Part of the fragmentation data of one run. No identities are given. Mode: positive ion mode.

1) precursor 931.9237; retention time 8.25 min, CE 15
86.096	54
110.071	54
129.102	69
136.077	59
784.232	52
852.155	64
867.795	51
878.287	53
880.659	69
892.641	54
904.148	49
905.085	94
905.992	85
906.101	82
908.919	74
911.419	66
911.469	65
918.811	48
919.539	70
920.449	100
929.442	76
929.541	52

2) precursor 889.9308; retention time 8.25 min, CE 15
84.081	63
86.096	88
110.071	64
120.080	100
129.102	77
136.077	87
262.710	76
757.083	55
758.476	84
782.236	95
786.734	52
810.115	47
818.964	57
829.780	56
839.680	45
842.381	54
851.065	81
861.153	78
862.182	61
862.402	47
880.103	54
887.845	51

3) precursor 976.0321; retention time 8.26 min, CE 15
120.081	58
129.103	64
136.076	53
760.792	49
813.284	48
887.725	49
891.593	56
907.776	56
908.859	91
910.439	51
917.686	100
926.149	56
933.197	65
937.453	58
938.222	51
940.600	76
949.493	62
957.224	61
960.601	51
962.064	72
968.662	60
976.040	57

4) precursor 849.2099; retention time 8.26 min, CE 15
70.065	51
84.080	69
86.097	51
110.071	40
120.080	97
120.855	100
129.102	98
136.076	77
198.789	58
712.099	41
754.106	87
761.797	54
773.724	77
774.480	49
775.558	39
776.586	39
792.625	52
795.024	43
801.549	41
809.815	52
827.043	66
843.897	39

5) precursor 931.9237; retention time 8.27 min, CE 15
84.081	63
86.097	75
120.081	86
129.102	74
136.074	58
745.339	70
767.416	100
800.095	71
814.027	72
822.543	86
823.107	58
827.497	73
837.676	63
839.805	63
841.944	59
874.189	57
885.334	74
886.669	56
897.380	68
917.613	61
919.117	64
923.001	64

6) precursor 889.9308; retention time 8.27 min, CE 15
70.065	53
84.080	42
86.096	94
110.072	48
120.080	84
129.102	100
136.075	55
729.034	39
746.008	61
757.029	44
758.686	42
798.403	63
813.710	62
836.164	62
858.775	84
864.450	54
866.452	37
879.181	62
883.207	48
884.878	50
886.066	61
887.305	46

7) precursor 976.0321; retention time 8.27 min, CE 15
86.096	62
129.102	58
136.075	60
766.109	52
818.611	50
831.411	62
854.431	52
887.693	61
888.920	60
913.175	100
916.239	88
925.346	50
934.929	76
948.378	62
949.470	70
952.976	52
953.575	91
965.817	70
966.149	64
969.504	62
972.014	72
973.499	59

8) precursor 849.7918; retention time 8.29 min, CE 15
52.950	60
55.922	57
65.986	72
71.893	83
78.975	52
86.096	57
96.948	58
105.907	63
120.081	51
122.061	47
129.103	46
136.075	47
141.016	100
149.954	68
177.117	64
778.663	91
791.456	47
793.996	63
803.659	57
811.672	67
838.061	85
839.481	57

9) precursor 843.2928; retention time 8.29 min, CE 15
70.065	86
84.081	52
86.096	59
110.070	49
120.081	80
129.102	82
136.075	100
164.118	47
676.788	47
744.893	44
748.058	69
764.726	42
777.355	81
787.159	46
801.375	45
804.112	44
817.286	51
817.949	47
822.795	62
833.532	59
839.586	65
839.866	51

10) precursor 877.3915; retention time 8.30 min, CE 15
70.065	53
84.081	77
86.096	95
120.080	69
129.102	100
136.076	60
168.953	51
234.057	57
638.784	50
691.381	54
714.410	81
744.761	50
762.428	63
784.670	54
800.991	55
803.614	51
804.414	65
850.176	79
858.322	51
862.502	57
867.414	58
874.167	52

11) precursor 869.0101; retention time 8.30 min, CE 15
70.065	79
84.080	45
86.097	56
110.072	44
120.081	100
129.102	90
136.075	86
310.295	56
667.974	38
717.497	40
741.934	40
766.536	36
789.410	39
804.136	42
808.734	44
821.294	49
828.150	46
841.856	64
843.777	61
844.670	37
856.624	36
866.510	87

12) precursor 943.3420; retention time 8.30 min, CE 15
84.081	60
86.096	59
129.102	67
136.075	75
217.897	67
724.101	68
749.737	74
808.018	67
849.783	55
851.937	80
861.396	57
863.967	53
885.471	72
892.362	92
897.739	70
911.405	63
913.076	87
923.478	53
929.466	90
936.091	70
939.539	100
940.581	75

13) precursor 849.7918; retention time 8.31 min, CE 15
70.066	33
84.080	77
86.096	82
120.082	95
129.103	78
136.076	100
332.900	66
676.323	32
744.811	34
761.619	43
766.411	38
768.694	46
776.878	33
789.670	39
804.444	38
807.280	41
812.302	39
813.017	36
830.995	49
833.640	70
838.208	32
846.753	34

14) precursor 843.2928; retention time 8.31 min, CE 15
70.065	49
84.081	54
86.096	78
120.081	100
129.101	60
136.076	57
183.148	46
248.783	36
661.544	37
735.097	77
752.503	36
764.685	35
768.525	35
771.687	67
774.225	45
774.502	35
793.640	35
809.836	35
825.876	35
830.836	69
837.968	40
841.093	45

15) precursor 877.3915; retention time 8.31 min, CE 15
84.081	57
86.097	76
120.081	100
129.102	88
136.076	49
560.427	60
736.084	46
778.487	42
787.287	47
797.393	56
801.337	46
804.524	44
811.745	94
823.189	39
857.898	59
858.457	43
863.707	42
863.733	47
864.456	41
867.758	76
873.957	42
875.754	49

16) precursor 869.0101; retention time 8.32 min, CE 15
84.044	32
84.081	75
86.097	59
120.080	88
129.103	61
136.075	55
159.089	38
686.968	32
711.156	32
772.292	37
778.134	33
800.285	32
803.404	33
830.296	45
830.930	100
834.055	35
846.928	42
847.959	38
849.877	41
858.667	96
863.676	40
864.725	53

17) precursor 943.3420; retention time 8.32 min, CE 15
84.081	74
86.097	73
120.081	81
129.102	100
136.076	79
736.577	60
806.524	85
811.528	79
829.525	57
848.367	58
869.890	82
871.008	61
874.261	54
890.780	86
907.819	56
912.286	66
918.855	67
924.742	75
932.994	64
936.309	76
937.031	92
941.834	84

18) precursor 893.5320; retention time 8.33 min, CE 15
50.067	67
55.900	70
55.989	68
77.937	66
106.089	65
109.004	59
120.081	78
121.937	73
122.082	68
129.103	72
136.075	59
141.947	87
772.864	70
779.671	75
782.589	68
808.916	83
820.230	61
861.921	86
867.069	65
883.196	64
890.423	100
891.528	73

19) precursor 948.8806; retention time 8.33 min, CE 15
86.097	53
129.102	45
136.075	41
207.220	51
858.813	52
868.776	44
875.866	58
886.915	52
887.311	52
893.853	41
896.859	48
900.517	44
905.627	54
908.133	48
911.109	41
913.715	49
913.933	46
937.991	79
942.946	55
944.903	52
945.095	40
947.354	100

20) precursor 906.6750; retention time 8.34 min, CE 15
84.081	55
86.096	91
120.081	58
129.102	52
136.075	50
243.940	48
247.823	79
682.969	63
698.107	48
720.518	63
789.072	52
792.699	100
796.248	60
805.928	47
823.745	90
848.248	60
865.151	51
876.456	62
879.466	73
883.141	67
893.459	61
898.033	61

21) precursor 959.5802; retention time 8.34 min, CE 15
120.081	65
136.076	65
557.603	44
703.432	44
724.654	56
776.610	54
819.430	43
835.980	100
850.794	55
872.080	53
872.818	46
888.333	48
891.835	49
927.629	47
933.569	48
937.562	51
948.527	47
949.239	82
954.776	45
955.451	56
956.786	43
957.838	43

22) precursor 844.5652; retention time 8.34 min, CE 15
70.065	52
84.045	41
84.081	48
86.096	63
110.072	52
120.080	81
129.103	100
136.076	79
732.264	50
747.997	41
770.099	53
775.436	82
784.158	46
784.254	42
798.295	56
803.164	55
816.330	52
817.026	45
828.407	48
829.112	51
837.782	73
842.732	70

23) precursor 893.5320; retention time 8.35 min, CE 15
70.065	49
84.081	57
86.096	67
110.071	48
120.080	93
129.101	100
136.075	89
206.789	72
784.785	47
794.682	48
803.107	55
803.281	79
804.905	68
835.502	47
844.161	49
859.065	58
861.056	50
862.243	49
862.921	64
882.729	48
887.269	49
888.507	48

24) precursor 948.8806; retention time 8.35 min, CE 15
84.081	62
86.096	94
120.080	69
129.102	67
773.473	55
773.579	57
816.909	61
855.412	69
858.211	58
875.831	94
888.584	70
892.963	69
895.015	68
901.690	100
903.313	72
905.833	61
910.870	53
911.211	60
922.333	72
930.978	76
931.394	56
944.379	96

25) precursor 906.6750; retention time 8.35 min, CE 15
70.065	68
86.097	50
110.071	56
120.082	58
129.102	70
136.075	65
783.021	51
793.926	100
823.677	72
827.125	61
829.906	53
832.264	87
845.583	57
856.273	75
863.372	60
866.722	60
887.737	48
894.075	79
896.474	55
896.776	57
899.510	48
903.116	100

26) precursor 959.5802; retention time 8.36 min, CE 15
86.096	85
129.102	71
136.076	82
786.872	76
798.840	76
809.699	68
827.924	98
862.487	68
871.929	81
888.182	78
892.188	66
902.598	67
905.589	71
931.145	71
931.586	100
935.877	88
936.167	83
945.024	69
945.291	66
952.584	67
952.982	80
953.422	95

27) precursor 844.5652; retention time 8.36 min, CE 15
70.065	53
84.081	56
86.096	86
110.071	62
120.080	75
129.102	93
136.075	100
393.408	78
686.102	48
778.073	55
780.283	49
781.731	87
790.735	55
799.470	80
802.444	69
811.634	69
820.916	53
825.106	72
830.442	78
830.704	55
832.457	65
841.670	52

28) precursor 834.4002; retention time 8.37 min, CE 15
55.985	85
56.038	62
60.090	62
69.065	62
72.943	64
80.948	100
83.048	81
85.059	62
86.958	74
96.895	65
110.126	62
118.875	78
120.081	86
129.101	71
144.098	61
760.953	79
766.599	82
787.275	62
801.205	73
803.935	72
808.437	70
826.020	81

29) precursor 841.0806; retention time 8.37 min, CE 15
70.064	47
84.081	76
86.096	49
110.071	42
120.081	100
129.102	96
136.076	81
221.257	67
615.883	47
769.529	73
774.206	41
778.746	99
779.401	53
781.782	43
802.568	52
811.144	43
812.997	45
815.703	65
817.591	89
828.099	84
829.205	57
830.988	70

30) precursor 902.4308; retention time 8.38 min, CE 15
86.096	74
110.071	55
120.080	98
129.102	73
136.075	75
648.063	52
687.781	61
747.795	51
757.918	90
766.145	100
783.416	84
819.743	90
831.947	90
837.120	53
845.929	51
850.643	62
863.883	60
869.036	66
874.421	76
875.497	59
894.088	93
898.854	51

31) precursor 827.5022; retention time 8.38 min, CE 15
70.065	38
84.081	57
86.096	46
110.070	35
120.081	100
129.101	84
136.076	74
159.092	36
338.996	37
668.059	34
741.805	46
744.114	38
760.197	69
761.269	55
771.215	34
794.578	36
794.712	36
799.969	58
801.926	37
809.220	47
812.898	71
824.636	36

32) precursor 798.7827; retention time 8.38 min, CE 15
70.066	82
84.044	51
84.080	94
86.096	98
110.072	79
120.081	89
129.101	85
136.074	100
196.992	53
628.032	56
686.467	57
700.316	65
703.740	83
709.608	94
743.197	60
750.299	46
759.337	97
767.598	58
769.395	49
774.748	55
788.657	69
792.970	49

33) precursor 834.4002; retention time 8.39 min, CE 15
70.065	70
84.082	43
86.096	100
110.070	41
120.081	100
129.102	56
136.076	62
167.081	40
685.665	45
738.321	45
753.692	40
771.619	46
792.527	41
807.557	58
818.277	69
818.891	48
820.712	55
822.427	43
822.755	45
828.559	57
831.842	55
831.917	47

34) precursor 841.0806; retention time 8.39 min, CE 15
70.066	48
84.080	72
86.096	73
120.081	76
129.102	100
136.076	69
351.151	47
727.876	59
778.045	52
778.982	59
779.366	71
782.433	67
784.482	50
784.677	47
807.418	41
813.372	47
819.323	43
825.915	52
834.868	48
838.419	42
838.604	57
839.347	41

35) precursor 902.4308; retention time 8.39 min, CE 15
86.096	96
110.071	58
120.082	73
129.102	86
136.075	65
792.318	100
793.659	61
826.013	57
826.593	78
829.601	84
832.667	53
847.682	85
872.073	66
874.769	54
877.034	55
879.142	58
879.600	56
880.235	56
892.528	56
892.738	69
894.680	58
899.797	97

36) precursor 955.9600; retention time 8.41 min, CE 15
53.066	58
59.019	56
70.930	55
81.890	61
82.002	65
84.086	62
90.002	65
133.005	54
233.235	62
791.260	62
817.273	62
832.836	56
850.829	55
865.122	60
892.636	100
900.806	58
901.909	63
903.933	55
916.671	59
925.034	73
929.340	60
930.426	56

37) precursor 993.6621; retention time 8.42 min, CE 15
86.097	56
129.101	46
170.993	47
791.255	52
791.904	66
796.451	42
799.408	73
802.544	43
867.546	43
901.794	44
920.454	48
923.122	49
941.928	75
956.581	54
958.425	51
960.838	47
960.995	45
970.082	66
984.445	42
989.337	100
990.946	71
993.654	49

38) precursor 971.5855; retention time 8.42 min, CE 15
129.102	44
136.076	54
752.366	57
781.648	56
816.989	48
833.164	41
837.124	49
900.504	49
909.116	54
927.376	42
927.454	56
929.465	46
937.297	42
941.569	54
948.803	42
958.265	58
960.519	83
965.670	100
967.044	48
967.121	52
968.602	53
969.327	43

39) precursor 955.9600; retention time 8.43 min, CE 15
86.096	61
120.081	50
129.101	45
136.076	49
844.624	52
850.062	70
853.365	58
859.178	65
864.058	68
885.027	75
901.937	90
913.494	54
916.332	49
918.922	67
927.595	49
928.481	45
939.242	46
945.913	90
946.440	55
949.041	100
953.535	62
954.337	49

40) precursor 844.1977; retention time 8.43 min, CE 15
70.065	47
84.081	55
86.097	94
120.080	80
129.102	98
136.075	96
648.289	45
712.634	62
763.918	40
783.592	45
789.883	45
798.667	40
799.714	43
814.728	45
815.770	53
816.956	40
823.673	40
825.466	100
827.186	39
829.151	87
837.257	40
840.987	53

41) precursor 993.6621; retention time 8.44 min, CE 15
129.103	53
740.932	83
879.453	48
883.466	50
890.980	66
909.354	50
924.549	53
930.993	90
940.288	67
943.664	82
946.720	48
948.171	75
951.985	100
966.257	78
969.712	66
970.660	80
978.909	49
986.432	99
988.052	68
988.327	54
991.765	70
993.674	62

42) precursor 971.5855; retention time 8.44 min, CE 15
86.096	53
120.082	65
129.102	47
744.188	47
755.623	51
821.069	71
865.054	69
868.219	50
874.495	50
904.829	49
905.450	50
918.582	86
950.291	81
953.140	64
954.427	55
955.486	57
957.454	60
965.198	56
967.058	57
967.897	72
969.319	61
969.640	100

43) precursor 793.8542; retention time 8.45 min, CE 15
55.894	53
60.899	56
63.060	100
63.940	53
86.096	56
88.120	45
105.915	47
128.111	52
128.157	61
129.101	69
134.123	65
186.215	51
694.459	60
731.619	51
738.249	47
756.632	44
757.308	66
761.534	67
776.265	71
786.683	47
787.565	60
788.705	49

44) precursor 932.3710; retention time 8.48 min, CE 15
86.096	73
129.101	100
723.091	52
736.594	50
770.673	49
791.754	51
817.504	96
829.810	52
837.130	52
843.297	55
848.423	52
849.541	54
861.191	63
876.062	59
884.261	87
901.575	49
904.259	63
904.750	94
916.064	60
925.912	50
930.408	50
930.756	74

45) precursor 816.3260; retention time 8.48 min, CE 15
84.081	50
86.097	83
110.072	66
120.081	90
129.102	100
136.074	80
201.120	42
670.060	47
689.122	80
707.833	42
708.369	40
712.367	40
717.428	40
780.572	39
799.990	63
805.699	48
806.226	47
806.649	48
812.033	49
813.672	43
813.796	44
814.688	47

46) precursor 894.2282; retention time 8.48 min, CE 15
86.096	69
120.080	55
129.102	81
136.076	71
743.189	54
767.606	45
796.349	100
806.087	53
814.925	49
837.269	53
841.194	64
863.247	52
865.941	67
866.688	83
871.640	49
872.884	54
874.415	56
874.890	73
878.433	45
881.990	59
887.272	52
892.457	88

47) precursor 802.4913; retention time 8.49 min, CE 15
70.065	50
86.097	67
110.072	36
120.080	100
129.103	71
136.075	80
648.015	42
654.849	40
707.129	45
709.905	39
712.538	42
721.439	40
750.683	38
757.434	46
764.855	59
772.153	47
778.835	43
781.820	63
781.912	51
787.201	45
798.560	41
799.928	37

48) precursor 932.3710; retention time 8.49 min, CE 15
86.097	52
120.081	45
129.102	59
136.075	46
701.091	32
709.595	31
741.502	40
806.333	33
835.127	53
853.005	32
869.353	38
888.079	55
905.172	100
911.578	37
920.823	67
922.390	55
923.185	40
923.697	63
927.237	78
929.194	48
929.373	60
932.382	33

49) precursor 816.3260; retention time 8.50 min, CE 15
70.065	78
84.080	77
86.096	75
120.080	98
129.104	60
136.076	65
681.873	46
691.817	47
704.127	47
713.672	50
752.240	73
762.055	49
767.943	100
780.123	61
780.940	60
792.801	72
797.906	56
799.470	57
806.436	45
807.306	50
807.908	51
809.793	51

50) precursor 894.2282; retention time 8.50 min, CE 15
70.064	54
84.080	61
86.096	82
110.071	48
120.080	100
129.102	78
783.595	51
793.613	48
796.099	57
809.127	48
841.109	64
842.568	48
849.663	54
850.433	71
865.490	53
874.303	49
877.570	47
881.941	92
882.781	48
886.873	50
892.240	57
892.588	48

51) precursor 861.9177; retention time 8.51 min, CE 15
55.028	66
57.961	82
64.916	68
71.923	87
76.037	73
80.050	68
97.059	71
104.855	96
129.101	89
136.075	67
174.202	70
760.479	73
772.583	94
787.069	72
798.586	69
830.916	77
833.939	67
834.380	93
843.655	100
849.188	94
857.129	89
860.022	67

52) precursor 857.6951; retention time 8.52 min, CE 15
84.080	47
86.097	89
120.081	92
129.102	100
136.075	73
165.063	45
677.904	41
721.531	80
731.379	45
788.647	51
793.624	57
795.200	44
803.746	52
811.444	48
825.422	45
828.909	48
834.905	51
838.275	73
841.359	67
849.551	68
850.302	56
854.640	87

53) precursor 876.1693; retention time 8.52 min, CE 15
84.081	67
86.096	52
120.081	80
129.102	88
739.735	72
793.457	57
800.791	100
804.006	92
812.874	52
813.376	62
829.183	59
835.676	58
849.901	54
852.452	71
853.368	52
853.705	61
859.700	55
862.393	51
865.275	96
869.207	66
870.023	74
870.458	70

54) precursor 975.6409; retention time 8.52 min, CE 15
120.081	47
740.561	61
824.260	54
827.304	80
852.147	67
861.098	44
889.101	52
889.447	52
895.597	92
925.160	67
932.877	59
940.393	47
949.443	49
951.572	44
953.601	52
965.823	59
969.308	46
971.223	66
971.431	66
973.548	86
973.964	100
974.075	46

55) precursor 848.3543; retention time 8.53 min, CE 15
70.065	69
84.081	40
86.097	96
110.071	60
120.080	62
129.102	73
136.075	38
222.148	74
363.148	100
726.366	49
732.571	73
761.669	63
786.515	58
797.108	43
813.835	38
815.443	50
816.215	57
823.206	38
839.547	53
840.085	74
841.067	48
841.562	86

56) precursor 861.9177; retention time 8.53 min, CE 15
70.065	50
84.081	74
86.096	92
120.080	100
129.102	99
136.076	72
724.092	46
754.551	48
764.243	51
775.453	72
778.823	57
789.932	47
828.115	47
829.653	47
836.437	50
841.193	74
849.350	58
850.781	48
855.143	51
856.389	54
859.677	71
859.728	62

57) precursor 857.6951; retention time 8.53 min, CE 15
84.081	54
86.097	74
120.081	76
129.102	94
136.075	50
705.283	39
712.586	51
736.368	45
767.263	53
768.128	41
786.337	58
787.194	40
789.372	100
789.388	39
798.049	44
806.948	42
820.303	43
833.512	81
835.025	66
837.098	73
847.130	75
855.923	37

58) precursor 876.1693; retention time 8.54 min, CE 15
70.065	37
86.096	55
120.081	75
129.102	58
136.075	46
705.549	37
714.593	57
746.977	44
781.684	40
781.918	38
787.042	58
811.310	39
814.309	45
824.834	37
830.421	40
842.666	52
844.907	59
862.990	100
863.107	41
866.465	37
872.293	60
874.475	38

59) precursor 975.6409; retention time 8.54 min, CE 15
120.080	89
790.702	95
793.704	68
827.574	79
834.863	54
850.704	100
859.187	69
876.282	85
936.763	58
946.658	59
956.051	93
956.075	73
958.294	65
961.549	65
962.080	76
963.571	69
965.972	94
966.142	54
967.162	68
969.270	85
971.464	78
972.798	91

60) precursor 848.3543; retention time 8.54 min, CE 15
70.065	41
84.080	38
86.096	47
110.071	68
120.080	80
129.102	61
136.075	65
721.944	41
759.692	53
760.785	85
761.558	42
765.069	37
767.531	59
782.994	45
799.953	38
801.417	34
807.542	39
810.622	35
821.826	42
830.180	56
835.192	45
844.698	100

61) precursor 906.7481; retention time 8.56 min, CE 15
55.054	92
56.048	62
56.966	63
98.012	75
103.999	75
119.068	62
187.183	63
780.925	96
793.172	70
809.183	71
814.842	62
815.874	71
815.934	73
841.380	100
847.303	80
853.720	97
855.901	85
861.678	76
889.688	69
897.863	80
902.470	62
902.840	76

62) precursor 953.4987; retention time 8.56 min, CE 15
120.081	49
129.101	72
136.075	67
309.684	50
787.211	56
799.531	49
838.249	56
845.307	49
869.620	64
886.175	47
907.646	87
918.129	100
918.857	54
921.610	70
922.056	48
929.901	66
931.566	47
942.052	55
943.336	61
945.728	67
949.974	61
953.499	51

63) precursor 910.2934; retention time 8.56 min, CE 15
84.081	54
86.096	73
110.072	46
120.080	95
129.102	91
136.076	70
159.091	46
723.972	57
780.148	74
785.412	54
795.237	74
805.062	48
854.578	53
860.159	50
864.388	47
866.748	60
870.084	59
885.202	52
902.426	48
904.436	81
906.456	53
908.645	100

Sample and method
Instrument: Waters SYNAPT G2-S
